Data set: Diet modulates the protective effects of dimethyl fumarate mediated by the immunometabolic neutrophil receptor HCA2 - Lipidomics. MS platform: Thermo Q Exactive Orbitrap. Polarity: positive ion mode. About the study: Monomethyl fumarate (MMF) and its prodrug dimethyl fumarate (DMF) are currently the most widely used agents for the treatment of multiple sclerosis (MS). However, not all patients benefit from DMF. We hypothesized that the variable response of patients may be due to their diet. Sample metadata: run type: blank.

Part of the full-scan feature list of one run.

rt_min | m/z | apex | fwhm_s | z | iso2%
29.60 | 708.512 | 1.7e4 | 16 | - | -
29.62 | 1098.808 | 2.4e4 | 60 | - | -
29.62 | 1049.764 | 2.4e4 | 17 | - | -
29.62 | 399.347 | 2.1e4 | 111 | - | -
29.62 | 582.591 | 2.0e4 | 54 | - | -
29.62 | 1061.808 | 2.0e4 | 11 | - | -
29.62 | 600.469 | 1.9e4 | 42 | - | -
29.65 | 640.862 | 3.8e4 | 870 | - | -
29.65 | 682.808 | 2.5e4 | 120 | - | -
29.65 | 743.867 | 2.4e4 | 19 | - | -
29.65 | 641.839 | 2.4e4 | 56 | - | -
29.65 | 970.769 | 2.2e4 | 49 | - | -
29.65 | 913.788 | 2.0e4 | 10 | - | -
29.65 | 573.851 | 2.0e4 | 44 | - | -
29.65 | 422.882 | 1.9e4 | 65 | - | -
29.65 | 731.901 | 1.9e4 | 19 | - | -
29.65 | 998.027 | 1.8e4 | 13 | - | -
29.67 | 1142.809 | 2.2e4 | 26 | - | -
29.67 | 1314.753 | 2.1e4 | 8 | - | -
29.67 | 922.842 | 2.0e4 | 39 | - | -
29.67 | 993.818 | 2.0e4 | 23 | - | -
29.67 | 772.850 | 1.9e4 | 14 | - | -
29.67 | 749.683 | 1.6e4 | 14 | - | -
29.69 | 540.949 | 2.9e4 | 680 | - | -
29.69 | 1038.755 | 2.6e4 | 63 | - | -
29.69 | 1318.742 | 2.5e4 | 277 | - | -
29.69 | 1193.797 | 2.1e4 | 15 | - | -
29.72 | 1043.808 | 2.7e4 | 63 | - | -
29.72 | 682.889 | 2.5e4 | 135 | - | -
29.72 | 1138.182 | 2.2e4 | 37 | - | -
29.72 | 525.471 | 2.0e4 | 30 | - | -
29.72 | 799.680 | 1.8e4 | 10 | - | -
29.74 | 1034.769 | 2.1e4 | 48 | - | -
29.76 | 546.832 | 2.4e4 | 68 | - | -
29.76 | 632.586 | 2.1e4 | 34 | - | -
29.76 | 591.590 | 2.1e4 | 19 | - | -
29.76 | 483.479 | 2.1e4 | 23 | - | -
29.76 | 483.460 | 2.0e4 | 53 | - | -
29.76 | 1130.786 | 1.8e4 | 11 | - | -
29.79 | 544.891 | 3.6e4 | 725 | - | -
